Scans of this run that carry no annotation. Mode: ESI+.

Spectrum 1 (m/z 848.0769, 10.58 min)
{548.4794  555, 549.4876  645, 550.4948  388, 551.4951  523, 551.5260  152, 574.4828  207, 575.4991  999, 576.5066  362, 576.5385  155, 577.5200  688}

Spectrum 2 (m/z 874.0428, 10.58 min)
{574.4820  92, 575.5057  999, 576.5002  437, 577.5198  542, 578.5077  76, 600.5132  236, 601.5216  777, 602.5291  115, 603.5427  132, 856.7568  123}

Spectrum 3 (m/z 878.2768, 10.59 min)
{576.5059  83, 577.5172  691, 578.5205  999, 579.5243  372, 580.5359  71, 603.5334  445, 604.5370  809, 605.5411  283, 860.7790  57}

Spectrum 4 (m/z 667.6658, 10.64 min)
{161.1323  44, 369.3511  811, 370.3548  999}

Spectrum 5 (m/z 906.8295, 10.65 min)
{603.5278  44, 604.5323  86, 605.5375  144, 606.5436  162, 607.5499  124, 608.5616  49, 609.5703  36, 632.5654  15, 889.8058  28, 906.8322  999}

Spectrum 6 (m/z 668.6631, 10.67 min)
{369.3522  430, 370.3559  999, 371.3594  733}

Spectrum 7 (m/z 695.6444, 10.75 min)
{369.3522  196, 370.3548  741, 371.3570  999, 372.3609  306, 580.5400  592, 695.6443  765}

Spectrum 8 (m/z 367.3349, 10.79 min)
{88.1132  999, 89.1163  346}

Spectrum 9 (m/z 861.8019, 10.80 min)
{562.5272  47, 564.5273  89, 576.5090  35, 577.5238  270, 579.5356  351, 587.5386  61, 588.5406  118, 603.5263  44, 605.5487  275, 861.7909  999}

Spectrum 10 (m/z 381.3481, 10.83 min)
{102.1281  999, 103.1314  521, 381.3526  426}

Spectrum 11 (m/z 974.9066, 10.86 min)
{88.1126  91, 580.5319  24, 605.5367  14, 871.7690  21, 872.7810  111, 873.7584  94, 873.7883  148, 873.8466  12, 965.6633  9, 974.9113  999}

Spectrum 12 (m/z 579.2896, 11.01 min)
{301.1419  999, 579.2955  189}

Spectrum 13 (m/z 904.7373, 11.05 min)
{577.5221  105, 603.5361  472, 604.5391  122, 605.5493  999, 631.5657  161, 904.7333  355}

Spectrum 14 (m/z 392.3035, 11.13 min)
{149.0233  999, 150.0265  482, 167.0332  122, 168.0366  61, 279.1581  40, 280.1626  71}

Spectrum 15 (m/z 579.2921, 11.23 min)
{301.1410  999, 579.2957  192}

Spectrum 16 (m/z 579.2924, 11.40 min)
{301.1413  999, 579.2944  184}

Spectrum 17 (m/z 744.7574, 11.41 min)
{184.0720  49, 279.2291  28, 447.4898  188, 464.5219  60, 580.9218  29, 585.6548  33, 603.5340  75, 615.6155  35, 727.7385  533, 744.7626  999}

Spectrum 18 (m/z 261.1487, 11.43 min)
{98.9765  999, 99.9792  548, 140.0000  653, 141.0043  542, 159.9990  262, 160.0362  189, 177.0780  132, 201.0635  424, 208.1717  144, 242.9685  317}

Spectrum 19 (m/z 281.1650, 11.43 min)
{121.0281  42, 149.0226  551, 150.0258  812, 151.0275  999, 206.0889  81, 207.0910  179, 281.1645  227}

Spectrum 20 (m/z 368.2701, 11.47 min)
{88.1125  999, 89.1157  459, 90.1189  81, 102.0919  42, 199.9635  72, 323.3145  68, 368.2669  657}

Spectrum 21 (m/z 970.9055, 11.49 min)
{601.5189  42, 671.6346  254, 673.6473  259, 697.5977  12, 697.6473  36, 953.8817  120, 970.8993  999}

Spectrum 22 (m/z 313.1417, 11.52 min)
{91.0553  839, 105.0303  90, 149.0226  999, 155.1352  61, 205.0849  348, 226.9836  78, 269.0298  69, 269.0444  94, 295.2175  63, 296.1679  79}

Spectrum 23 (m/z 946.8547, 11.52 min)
{369.3484  42, 623.5698  60, 647.5847  320, 648.6266  54, 649.5931  999, 649.6527  59, 673.6577  42, 928.9319  46, 929.8636  68}

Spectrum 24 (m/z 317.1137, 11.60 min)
{128.9527  15, 163.0053  12, 214.9674  27, 256.9679  85, 256.9806  15, 257.2642  15, 258.1161  29, 299.2119  31, 300.2393  24, 317.1148  999}

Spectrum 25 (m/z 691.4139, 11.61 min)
{301.1400  319, 370.3554  45, 413.2664  999, 691.4191  359}

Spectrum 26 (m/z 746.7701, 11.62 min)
{139.1458  41, 184.0728  88, 263.2475  65, 300.2902  64, 447.4927  403, 685.0067  35, 703.4575  71, 729.0082  36, 729.7504  325, 746.7792  999}

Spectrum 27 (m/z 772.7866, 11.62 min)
{279.2324  32, 298.2735  28, 475.5241  303, 492.5511  55, 531.5223  27, 755.7683  614, 772.7929  999}

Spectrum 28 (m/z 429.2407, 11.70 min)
{88.1140  42, 163.1108  33, 165.0920  179, 175.1090  26, 191.1168  39, 205.1339  25, 295.1945  31, 324.9615  42, 383.3232  36, 429.2421  999}

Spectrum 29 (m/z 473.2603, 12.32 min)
{59.0625  127, 88.1120  30, 301.1391  53, 378.9174  25, 413.2663  579, 414.2713  71, 415.2713  31, 473.2655  999}

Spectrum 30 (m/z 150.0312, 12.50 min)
{65.0401  415, 66.0435  681, 93.0335  141, 94.0371  408, 121.0281  163, 122.0312  999}

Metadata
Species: Homo sapiens
Material: plasma
Clinical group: Normoglycemic
Neuropathy: Neuropathy
Method: reversed-phase LC-MS QTOF positive mode
Data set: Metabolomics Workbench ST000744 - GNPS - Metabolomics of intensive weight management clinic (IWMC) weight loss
